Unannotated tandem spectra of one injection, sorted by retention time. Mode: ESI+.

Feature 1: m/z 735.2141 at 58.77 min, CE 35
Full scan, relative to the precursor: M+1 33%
* 271.0702|100
* 487.2258|7
* 519.1888|34

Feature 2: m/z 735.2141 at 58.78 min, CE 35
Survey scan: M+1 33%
* 271.1122|100
* 272.1734|6
* 487.2500|7
* 519.1247|37
* 520.1632|5

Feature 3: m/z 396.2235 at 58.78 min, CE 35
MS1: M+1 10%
* 126.9213|15
* 146.9253|43
* 147.9932|42
* 213.0865|3
* 230.9576|56
* 232.1158|4
* 249.0410|20
* 292.1957|6
* 343.0427|59
* 360.3696|27
* 361.0809|100
* 377.2874|5
* 378.1828|18

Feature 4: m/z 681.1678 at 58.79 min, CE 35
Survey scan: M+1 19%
* 286.1167|9
* 301.1203|100
* 433.2226|3
* 463.0943|4
* 505.2176|3
* 549.2275|54
* 595.1946|8
* 663.2842|3

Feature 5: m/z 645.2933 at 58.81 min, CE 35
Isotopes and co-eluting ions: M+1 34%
* 448.3508|3
* 460.3152|2
* 490.3456|4
* 492.3321|8
* 522.2626|29
* 523.3222|7
* 595.4406|4
* 613.2452|100

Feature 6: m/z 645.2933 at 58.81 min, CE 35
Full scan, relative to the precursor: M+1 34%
* 299.2307|2
* 448.3152|2
* 460.3671|2
* 480.3165|2
* 490.2202|5
* 492.3403|6
* 493.3129|3
* 522.3058|22
* 523.2857|12
* 595.3302|3
* 613.3203|100
* 614.3523|57

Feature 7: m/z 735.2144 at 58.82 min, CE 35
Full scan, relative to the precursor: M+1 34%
* 271.0973|100
* 272.1155|7
* 487.2699|6
* 519.1361|34
* 520.1459|5

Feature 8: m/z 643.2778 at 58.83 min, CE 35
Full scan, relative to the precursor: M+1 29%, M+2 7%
* 478.2620|6
* 490.2832|3
* 520.3243|3
* 522.2848|100
* 610.7014|3
* 611.4097|40
* 625.3996|3

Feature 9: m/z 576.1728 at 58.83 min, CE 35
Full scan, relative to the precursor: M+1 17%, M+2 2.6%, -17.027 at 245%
* 190.9638|6
* 220.9450|6
* 255.1148|9
* 307.2875|8
* 383.9304|6
* 395.0753|95
* 438.3292|30
* 439.3597|7
* 489.0310|8
* 495.3570|11
* 513.5186|6
* 526.8383|6
* 531.4977|13
* 541.3896|8
* 542.7956|10
* 544.2999|43
* 557.4656|34
* 558.5403|100

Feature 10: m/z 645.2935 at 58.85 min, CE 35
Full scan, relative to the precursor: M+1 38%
* 448.3814|4
* 460.3380|2
* 480.2622|2
* 490.2791|6
* 492.3464|9
* 522.2815|32
* 523.3467|8
* 595.3741|4
* 612.6802|10
* 613.3196|100

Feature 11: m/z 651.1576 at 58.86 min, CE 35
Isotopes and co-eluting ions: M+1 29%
* 271.0624|100
* 403.2365|3
* 433.1830|6
* 475.2245|3
* 519.1259|67
* 565.1757|6

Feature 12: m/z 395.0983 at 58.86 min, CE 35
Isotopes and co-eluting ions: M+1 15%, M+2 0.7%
* 119.0171|5
* 127.0005|5
* 146.9306|100
* 165.0587|4
* 213.0048|3
* 231.0389|17
* 273.1631|2
* 291.1976|9
* 377.2680|16

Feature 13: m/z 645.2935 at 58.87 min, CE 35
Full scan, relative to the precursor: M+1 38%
* 448.2759|2
* 490.3240|4
* 492.3522|7
* 522.2995|22
* 523.3439|3
* 595.3419|3
* 613.2960|100
* 614.3651|19

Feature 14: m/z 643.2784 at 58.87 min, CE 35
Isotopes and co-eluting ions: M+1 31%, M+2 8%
* 478.3642|5
* 490.3514|3
* 520.3166|3
* 522.2979|100
* 611.2767|34
* 625.4099|3

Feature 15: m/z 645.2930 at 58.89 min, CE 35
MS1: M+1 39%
* 448.2817|2
* 490.2916|4
* 492.2477|6
* 522.2920|20
* 595.3461|3
* 613.3104|100
* 614.2976|14

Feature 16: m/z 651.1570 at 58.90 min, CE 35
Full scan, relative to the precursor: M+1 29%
* 271.0823|100
* 403.0596|2
* 433.0925|5
* 475.2160|4
* 519.1193|65
* 565.1712|5

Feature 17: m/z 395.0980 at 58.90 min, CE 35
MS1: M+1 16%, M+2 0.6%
* 118.9976|5
* 126.9948|5
* 146.9298|100
* 165.0121|5
* 212.9981|4
* 231.0711|23
* 273.1347|4
* 291.1672|8
* 377.2027|11

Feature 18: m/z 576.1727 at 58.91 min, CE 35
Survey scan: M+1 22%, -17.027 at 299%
* 297.1967|7
* 315.1182|5
* 395.0629|100
* 438.1832|10
* 452.5453|5
* 453.2651|6
* 477.5676|6
* 502.4647|5
* 516.1115|25
* 527.2846|5
* 531.2271|7
* 541.2432|6
* 544.2933|40
* 554.1353|4
* 556.0452|5
* 557.4045|29
* 558.4249|96
* 559.0417|21

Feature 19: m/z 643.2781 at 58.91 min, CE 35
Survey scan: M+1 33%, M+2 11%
* 478.2334|5
* 490.3186|3
* 520.4055|3
* 522.2889|100
* 611.2638|25
* 625.3248|2

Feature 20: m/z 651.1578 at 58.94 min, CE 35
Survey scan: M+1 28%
* 271.0554|100
* 433.1719|5
* 475.1339|3
* 519.1070|68
* 565.1031|6

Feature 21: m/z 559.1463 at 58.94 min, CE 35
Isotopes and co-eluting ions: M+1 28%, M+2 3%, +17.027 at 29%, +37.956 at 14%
* 237.1600|29
* 270.9346|28
* 278.2966|19
* 288.9934|42
* 310.2665|50
* 395.2465|23
* 397.6749|23
* 402.2080|24
* 441.3616|19
* 448.9163|31
* 469.9368|21
* 471.2856|21
* 486.7988|47
* 515.6292|36
* 524.2421|20
* 541.3937|100
* 542.3570|56
* 550.4784|62

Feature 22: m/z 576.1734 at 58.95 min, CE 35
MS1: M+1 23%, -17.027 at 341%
* 241.2420|3
* 255.0410|3
* 366.2692|2
* 391.8693|4
* 393.8675|3
* 395.1036|89
* 413.0792|3
* 444.3173|3
* 482.2648|3
* 515.8918|15
* 539.0884|8
* 540.1182|4
* 544.3534|23
* 545.7732|4
* 557.3721|19
* 558.6492|100
* 565.3520|4
* 566.9815|6

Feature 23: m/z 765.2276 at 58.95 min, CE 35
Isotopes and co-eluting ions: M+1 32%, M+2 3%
* 258.0894|5
* 286.2171|6
* 301.1633|100
* 463.2361|7
* 505.1705|5
* 517.2674|5
* 531.1655|3
* 549.1757|61
* 630.4130|5
* 679.1733|11
* 721.3212|2
* 746.8747|3

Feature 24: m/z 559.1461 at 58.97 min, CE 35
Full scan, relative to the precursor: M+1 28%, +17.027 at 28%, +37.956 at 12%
* 371.0336|28
* 386.1815|21
* 394.6673|51
* 396.3085|21
* 397.3392|24
* 431.0182|19
* 436.4531|23
* 439.7520|31
* 443.3994|35
* 448.9301|21
* 469.8619|24
* 478.1568|25
* 485.3715|38
* 524.3414|21
* 538.1333|22
* 541.3500|100
* 542.3011|62
* 550.4530|21

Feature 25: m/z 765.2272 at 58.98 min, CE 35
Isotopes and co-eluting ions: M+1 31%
* 258.1407|5
* 286.1123|5
* 301.1066|100
* 343.2102|3
* 463.1096|5
* 505.2208|4
* 517.1548|4
* 531.3020|3
* 549.1490|54
* 630.3769|3
* 679.2639|11
* 721.3036|2
* 747.2159|3

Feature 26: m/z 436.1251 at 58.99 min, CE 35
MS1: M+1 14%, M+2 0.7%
* 126.0153|14
* 147.0022|11
* 150.0060|3
* 168.0697|10
* 169.0487|4
* 186.0099|11
* 228.1685|15
* 254.1506|5
* 272.0862|100
* 290.1046|18
* 291.1733|2
* 350.1865|6
* 359.1485|6
* 418.2385|5

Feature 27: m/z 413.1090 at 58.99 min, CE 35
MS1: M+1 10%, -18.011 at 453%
* 174.8949|5
* 187.1898|5
* 283.1893|4
* 301.0900|5
* 318.3157|7
* 326.9739|5
* 329.2370|4
* 335.1031|5
* 353.2986|7
* 354.4272|9
* 366.4211|7
* 368.2206|5
* 369.4145|5
* 371.3262|25
* 377.0576|9
* 389.2779|5
* 394.2829|32
* 395.3896|100

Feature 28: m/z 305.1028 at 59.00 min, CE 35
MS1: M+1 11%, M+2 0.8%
* 202.9946|100

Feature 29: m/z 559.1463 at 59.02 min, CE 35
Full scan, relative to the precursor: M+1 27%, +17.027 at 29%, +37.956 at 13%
* 279.0731|7
* 310.1552|9
* 311.2619|13
* 341.0613|10
* 348.2657|11
* 355.2296|12
* 375.2121|8
* 395.0750|100
* 397.0936|10
* 436.5282|9
* 457.4044|11
* 469.2714|10
* 473.1271|12
* 485.2441|9
* 492.7700|8
* 527.1310|9
* 540.4018|48
* 541.3001|48

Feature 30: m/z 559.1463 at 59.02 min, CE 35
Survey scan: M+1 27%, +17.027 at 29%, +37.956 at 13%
* 193.0872|14
* 214.0654|18
* 231.1920|17
* 395.0364|65
* 397.3021|23
* 413.2770|15
* 431.2027|19
* 472.3304|24
* 478.2512|17
* 478.8881|47
* 501.3162|13
* 511.3235|18
* 513.4347|12
* 515.4626|29
* 529.3193|15
* 536.8828|35
* 541.3752|100
* 542.3196|82

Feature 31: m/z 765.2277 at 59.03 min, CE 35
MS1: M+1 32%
* 258.1260|5
* 286.0712|6
* 301.1078|100
* 463.1393|6
* 505.2044|5
* 517.2711|6
* 531.2731|2
* 549.2225|62
* 679.1354|11
* 721.1666|3
* 747.1638|5

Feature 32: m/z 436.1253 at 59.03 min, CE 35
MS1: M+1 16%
* 125.9250|12
* 147.0012|10
* 150.0516|2
* 168.0574|8
* 169.0398|4
* 186.1076|11
* 213.0624|2
* 228.0355|16
* 254.1298|5
* 272.0446|100
* 290.1274|21
* 291.1689|2
* 350.2256|5
* 359.1104|5
* 418.3014|3

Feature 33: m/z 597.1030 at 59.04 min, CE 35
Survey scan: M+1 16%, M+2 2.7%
* 184.1351|4
* 203.0065|5
* 269.1489|5
* 302.1163|7
* 389.2059|17
* 433.0027|87
* 434.2415|3
* 463.2258|5
* 464.8945|3
* 465.9051|3
* 511.2650|13
* 526.4380|4
* 549.2278|3
* 553.1906|100
* 565.2497|4
* 569.4442|5
* 578.3429|21
* 579.3922|11

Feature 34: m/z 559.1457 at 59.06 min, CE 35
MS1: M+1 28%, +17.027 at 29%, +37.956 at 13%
* 230.9286|16
* 359.3854|7
* 383.3251|6
* 395.0185|100
* 411.1024|12
* 413.2546|6
* 455.3215|8
* 487.4279|12
* 491.1238|6
* 515.2243|20
* 516.4424|9
* 517.2246|9
* 528.5489|8
* 529.4130|6
* 532.1530|6
* 540.2618|17
* 541.1516|57
* 542.4567|6

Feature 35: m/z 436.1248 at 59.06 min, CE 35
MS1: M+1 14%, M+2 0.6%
* 125.8870|11
* 146.9305|12
* 150.0328|3
* 167.9800|8
* 168.9612|3
* 186.0829|10
* 228.1125|13
* 253.9981|5
* 272.1044|100
* 290.0913|18
* 291.2183|2
* 350.1753|5
* 359.0776|5
* 418.3334|4

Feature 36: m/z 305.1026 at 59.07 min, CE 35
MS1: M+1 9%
* 203.0105|100

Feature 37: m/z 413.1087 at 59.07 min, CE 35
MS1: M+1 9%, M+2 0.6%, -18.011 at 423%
* 185.0452|6
* 189.0246|4
* 198.2244|5
* 252.9695|11
* 293.0909|4
* 301.1506|14
* 307.2381|4
* 321.2797|4
* 323.1667|9
* 324.2530|4
* 325.2968|6
* 341.3710|6
* 390.2159|6
* 391.0739|7
* 394.3637|72
* 395.3872|100
* 398.2173|12
* 404.7374|8

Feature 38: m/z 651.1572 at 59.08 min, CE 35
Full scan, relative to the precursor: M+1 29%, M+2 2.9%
* 271.0597|100
* 272.1104|19
* 403.2017|2
* 433.1455|4
* 475.1876|4
* 519.1642|63
* 520.2053|19
* 565.0927|6
* 566.1563|2

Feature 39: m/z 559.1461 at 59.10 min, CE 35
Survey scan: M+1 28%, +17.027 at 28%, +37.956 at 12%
* 230.9669|11
* 249.1982|8
* 351.3287|10
* 386.3919|7
* 394.6708|65
* 395.2892|13
* 414.1492|7
* 484.7849|11
* 486.6755|10
* 514.7208|15
* 515.5234|13
* 522.6127|16
* 527.6280|17
* 531.6483|9
* 540.5330|74
* 541.3823|100
* 543.1983|9
* 550.4109|13

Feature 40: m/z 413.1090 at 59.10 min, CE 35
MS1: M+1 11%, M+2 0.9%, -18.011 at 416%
* 159.1627|7
* 164.8559|5
* 187.0157|7
* 189.0492|6
* 230.9738|8
* 291.2298|6
* 301.3076|12
* 317.0444|6
* 322.3181|5
* 327.2175|6
* 335.2727|9
* 350.1412|6
* 353.4239|8
* 369.6669|9
* 371.2867|12
* 381.3741|10
* 395.2763|100
* 403.8650|10

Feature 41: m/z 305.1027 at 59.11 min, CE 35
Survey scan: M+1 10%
* 203.0138|100

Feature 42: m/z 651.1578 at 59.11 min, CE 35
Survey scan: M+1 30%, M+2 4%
* 271.1077|100
* 272.1131|27
* 433.1368|4
* 434.2385|2
* 475.1489|3
* 519.1647|58
* 520.2208|31
* 565.0629|6
* 566.1308|3

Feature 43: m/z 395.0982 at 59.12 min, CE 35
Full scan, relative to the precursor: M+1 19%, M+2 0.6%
* 118.9700|5
* 120.0400|3
* 127.0026|8
* 146.9252|100
* 148.0075|48
* 165.0346|4
* 166.0033|3
* 213.0251|5
* 230.9958|18
* 232.1105|17
* 274.1169|3
* 291.2022|5
* 292.1725|7
* 377.1948|13
* 378.2236|12

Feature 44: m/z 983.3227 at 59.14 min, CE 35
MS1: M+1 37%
* 312.9099|7
* 349.1586|18
* 403.3468|26
* 475.2236|7
* 519.2419|98
* 597.2005|7
* 640.2961|15
* 647.4675|6
* 713.2365|7
* 717.3013|6
* 721.7133|13
* 735.3141|100
* 819.4092|27
* 823.7034|8
* 849.8286|6
* 950.1924|5
* 965.3868|34
* 966.0527|9

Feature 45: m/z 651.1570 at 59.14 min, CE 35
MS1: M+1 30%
* 271.0986|100
* 272.0774|18
* 403.1872|2
* 433.1568|4
* 475.0900|3
* 519.1634|66
* 520.1190|20
* 565.1387|7

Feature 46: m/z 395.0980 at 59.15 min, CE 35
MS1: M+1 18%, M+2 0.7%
* 118.8939|5
* 120.0391|2
* 126.9444|6
* 146.9548|100
* 148.0011|38
* 164.9115|5
* 213.0038|4
* 214.0280|3
* 230.9993|17
* 232.1072|19
* 255.0550|2
* 274.1867|4
* 291.1382|3
* 292.1887|5
* 377.3015|14
* 378.2110|11

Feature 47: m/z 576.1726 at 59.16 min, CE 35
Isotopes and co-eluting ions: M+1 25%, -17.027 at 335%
* 255.0321|6
* 395.0905|67
* 396.0056|8
* 434.1890|9
* 445.4019|9
* 486.0522|10
* 497.3583|11
* 502.1875|6
* 510.2819|6
* 517.5707|12
* 540.6114|11
* 541.2761|16
* 545.2842|7
* 545.9571|11
* 549.6913|6
* 554.9684|9
* 558.3095|81
* 559.4309|100

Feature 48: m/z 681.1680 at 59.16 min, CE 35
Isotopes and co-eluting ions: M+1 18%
* 258.0896|3
* 286.0758|10
* 301.1071|100
* 433.2593|3
* 463.1945|5
* 505.1691|3
* 549.1891|56
* 595.1700|8
* 662.4438|2
* 663.3172|2

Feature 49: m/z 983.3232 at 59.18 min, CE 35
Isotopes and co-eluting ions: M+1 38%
* 283.2998|9
* 348.9912|12
* 367.3129|17
* 385.1746|31
* 395.1948|8
* 403.1618|9
* 432.7764|7
* 519.1528|100
* 549.2749|7
* 571.2686|9
* 589.3613|7
* 658.9317|8
* 735.2070|71
* 819.2285|11
* 843.2643|7
* 897.4471|8
* 964.4719|33
* 965.2050|45

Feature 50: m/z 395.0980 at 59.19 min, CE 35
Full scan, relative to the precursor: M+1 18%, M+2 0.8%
* 118.9373|4
* 126.9038|8
* 146.8908|100
* 147.9378|45
* 165.0604|6
* 165.9389|2
* 212.9923|5
* 231.0858|16
* 232.0804|15
* 273.1645|2
* 274.0030|3
* 291.1037|2
* 292.1730|4
* 377.2161|10
* 378.2588|13

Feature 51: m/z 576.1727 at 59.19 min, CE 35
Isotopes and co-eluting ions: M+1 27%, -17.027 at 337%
* 221.1546|6
* 230.9193|8
* 395.1200|32
* 395.8977|52
* 433.4335|4
* 439.2504|6
* 463.3823|5
* 473.1574|6
* 481.4252|5
* 489.6868|4
* 497.5231|4
* 499.8978|4
* 523.4823|8
* 530.2111|5
* 532.5682|15
* 541.2014|12
* 558.7925|100
* 559.5991|34

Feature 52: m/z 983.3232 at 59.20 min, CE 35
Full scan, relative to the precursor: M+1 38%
* 287.0854|16
* 350.3324|22
* 404.3467|11
* 477.0716|13
* 519.2162|100
* 520.2620|62
* 571.5612|12
* 717.3862|24
* 718.3461|12
* 735.2010|56
* 736.2544|67
* 802.5603|16
* 819.4985|12
* 825.2157|17
* 897.7814|19
* 921.1735|20
* 965.2686|19
* 966.5017|22

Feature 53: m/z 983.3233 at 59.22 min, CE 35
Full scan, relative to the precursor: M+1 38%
* 313.1123|11
* 356.2636|9
* 367.1976|10
* 385.2153|9
* 434.2612|7
* 447.1972|10
* 451.6608|11
* 519.2288|100
* 549.2750|6
* 633.3474|7
* 735.2427|77
* 742.8951|7
* 786.5778|16
* 819.3573|8
* 830.6941|7
* 869.6201|8
* 964.6409|16
* 965.4575|25

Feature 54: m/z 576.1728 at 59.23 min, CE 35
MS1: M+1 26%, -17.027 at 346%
* 395.2958|45
* 396.2392|38
* 436.6613|10
* 477.0880|10
* 479.3116|8
* 508.9044|8
* 512.4434|9
* 516.1158|10
* 531.1966|22
* 533.4537|19
* 541.1255|9
* 548.7901|16
* 555.5026|12
* 558.4318|100
* 559.3568|67
* 560.3132|21
* 561.4574|14
* 567.7744|20

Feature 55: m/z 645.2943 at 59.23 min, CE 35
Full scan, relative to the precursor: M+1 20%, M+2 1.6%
* 448.2424|3
* 460.2987|2
* 480.3664|2
* 490.3766|4
* 492.3911|7
* 522.3439|26
* 523.3384|6
* 524.3737|5
* 595.3437|4
* 613.2929|100
* 627.4285|7

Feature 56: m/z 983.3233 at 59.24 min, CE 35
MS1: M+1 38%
* 404.2015|6
* 433.2267|7
* 519.1702|100
* 561.2377|15
* 619.1584|6
* 642.5414|4
* 651.8867|6
* 717.1890|5
* 735.2880|34
* 736.3729|20
* 815.7605|4
* 820.0071|6
* 820.6101|6
* 922.1301|5
* 939.1876|4
* 965.3896|22
* 966.0817|4
* 967.0420|4

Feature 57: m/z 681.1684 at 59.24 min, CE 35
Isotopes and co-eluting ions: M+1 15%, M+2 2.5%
* 258.0719|2
* 286.1534|8
* 301.0933|100
* 462.9824|5
* 505.2675|3
* 549.1439|45
* 595.1912|8

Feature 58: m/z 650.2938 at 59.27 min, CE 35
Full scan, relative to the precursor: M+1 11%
* 265.1199|3
* 319.2440|6
* 375.2939|5
* 423.1767|2
* 446.1711|4
* 503.3077|11
* 521.1946|100
* 575.3099|23
* 631.3243|2
* 632.4183|11

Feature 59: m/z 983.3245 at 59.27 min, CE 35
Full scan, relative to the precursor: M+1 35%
* 272.0947|19
* 367.0066|15
* 368.1383|10
* 404.2143|23
* 519.2339|100
* 520.2368|25
* 603.1953|14
* 699.2451|10
* 734.4554|14
* 735.2421|49
* 736.0902|24
* 760.4860|13
* 826.2982|10
* 929.4601|11
* 940.0649|19
* 951.7875|9
* 965.8389|19
* 966.4685|10

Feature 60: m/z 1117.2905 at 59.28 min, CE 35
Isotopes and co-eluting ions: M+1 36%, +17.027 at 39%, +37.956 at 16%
* 609.1796|39
* 617.3551|88
* 806.5483|55
* 957.4216|100
* 1072.4623|71
* 1098.6487|43
* 1099.3705|47

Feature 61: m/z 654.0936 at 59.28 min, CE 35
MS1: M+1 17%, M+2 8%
* 271.1827|100
* 272.1061|70
* 273.0780|57
* 434.2219|4
* 449.5410|4
* 477.1415|6
* 519.1688|13
* 520.1440|27
* 521.2250|79
* 522.2148|27
* 524.3713|4
* 536.0911|6
* 566.7619|6
* 567.4011|14
* 607.9796|20
* 609.4354|5
* 635.4074|11
* 636.3467|10

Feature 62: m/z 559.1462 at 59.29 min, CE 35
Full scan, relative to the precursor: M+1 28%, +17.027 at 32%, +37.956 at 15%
* 324.7009|25
* 327.0126|21
* 394.6686|18
* 398.0268|23
* 420.3331|22
* 424.1194|30
* 452.0416|18
* 455.3483|18
* 464.1777|18
* 468.5048|18
* 478.5361|42
* 479.2496|21
* 495.9412|48
* 499.1052|18
* 519.3641|34
* 542.4594|100
* 543.2867|87
* 551.5878|55

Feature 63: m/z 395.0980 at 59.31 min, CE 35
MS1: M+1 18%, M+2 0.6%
* 118.9996|4
* 127.0163|6
* 146.9112|100
* 165.0556|5
* 212.9868|5
* 231.0645|16
* 273.1562|3
* 291.1247|9
* 377.1418|17

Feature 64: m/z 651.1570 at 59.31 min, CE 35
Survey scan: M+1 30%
* 271.0896|100
* 403.1411|2
* 433.1214|5
* 475.2391|5
* 503.3997|3
* 519.2323|64
* 521.2606|21
* 522.3490|4
* 565.2429|6
* 575.3793|4
* 632.3676|2
* 633.3016|3

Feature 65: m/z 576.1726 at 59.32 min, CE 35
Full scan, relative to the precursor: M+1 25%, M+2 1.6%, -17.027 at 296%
* 176.1112|4
* 249.2765|4
* 265.1426|4
* 340.2513|6
* 359.1484|6
* 389.7725|6
* 395.0921|100
* 422.5070|6
* 437.9557|5
* 443.1538|13
* 517.3834|4
* 528.1312|4
* 531.3034|5
* 532.1921|6
* 541.4464|5
* 543.6778|4
* 557.5641|14
* 558.6740|66

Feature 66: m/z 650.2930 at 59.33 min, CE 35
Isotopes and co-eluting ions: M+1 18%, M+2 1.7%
* 265.1477|2
* 277.1580|3
* 293.2224|2
* 319.1755|4
* 375.1631|4
* 390.2718|2
* 401.2687|2
* 446.1674|6
* 502.7393|3
* 503.4189|11
* 521.2027|100
* 550.4124|3
* 575.4448|21
* 631.2294|2
* 632.3250|13

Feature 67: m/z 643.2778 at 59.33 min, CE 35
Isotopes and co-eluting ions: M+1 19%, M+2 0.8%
* 478.2768|4
* 520.3934|2
* 521.7093|6
* 522.4012|100
* 611.3635|5
* 625.3978|5

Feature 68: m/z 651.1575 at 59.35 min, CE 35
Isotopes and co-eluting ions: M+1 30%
* 271.0833|100
* 433.1414|6
* 475.1689|3
* 519.2293|68
* 521.2369|16
* 522.2679|4
* 565.0500|7
* 575.3893|3

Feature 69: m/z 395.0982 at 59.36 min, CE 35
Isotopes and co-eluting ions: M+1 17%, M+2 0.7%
* 118.8771|4
* 126.9022|5
* 146.9106|100
* 165.0589|4
* 212.9308|3
* 231.0936|14
* 273.1129|2
* 291.0990|8
* 377.1514|13

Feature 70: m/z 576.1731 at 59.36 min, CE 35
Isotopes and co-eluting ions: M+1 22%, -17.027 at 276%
* 255.0181|4
* 279.1820|6
* 313.1493|4
* 327.2772|5
* 366.6601|4
* 394.9999|100
* 425.5220|5
* 426.8887|4
* 492.9707|8
* 531.3116|11
* 540.2105|7
* 541.4515|5
* 547.3778|5
* 548.4136|4
* 555.6738|4
* 557.2455|24
* 558.4879|41
* 567.3721|5

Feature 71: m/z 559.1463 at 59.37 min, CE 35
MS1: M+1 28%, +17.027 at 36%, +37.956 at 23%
* 237.2547|5
* 299.0372|9
* 311.3020|20
* 325.2150|6
* 334.1660|8
* 397.1161|10
* 407.6713|9
* 431.2833|6
* 457.6746|5
* 473.2798|7
* 493.4196|5
* 496.7944|10
* 499.3122|8
* 515.3486|6
* 523.4489|10
* 525.4180|8
* 541.5604|100
* 542.6152|25

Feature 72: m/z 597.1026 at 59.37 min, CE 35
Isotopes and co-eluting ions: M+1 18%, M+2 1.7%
* 203.0355|4
* 301.2294|8
* 302.1564|25
* 338.0332|4
* 389.1537|16
* 416.2137|7
* 433.0536|88
* 464.2827|3
* 482.9941|7
* 506.1280|3
* 510.9698|4
* 537.4656|7
* 553.1531|100
* 561.5880|8
* 569.3495|6
* 578.2224|13
* 579.4794|27
* 588.3452|5

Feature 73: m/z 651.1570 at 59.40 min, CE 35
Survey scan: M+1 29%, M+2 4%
* 271.0656|100
* 433.2205|5
* 475.2354|4
* 519.1039|66
* 521.2020|9
* 565.1447|5
* 575.3907|2

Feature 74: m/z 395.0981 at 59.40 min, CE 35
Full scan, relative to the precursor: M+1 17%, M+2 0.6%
* 118.9987|4
* 126.9483|4
* 146.9090|100
* 165.0306|6
* 213.0280|3
* 231.0169|12
* 291.1143|8
* 377.1962|12

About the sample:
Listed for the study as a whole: Petroselinum crispum, blank sample
Instrument: LTQ-FT (Thermo Fisher Scientific)
Sample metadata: tissue: shoot; cultivar: Paramount; organism: Petroselinum crispum; treatment: cultivation shelf grown, 34S labeled
Data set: LC-MS analysis of parsley
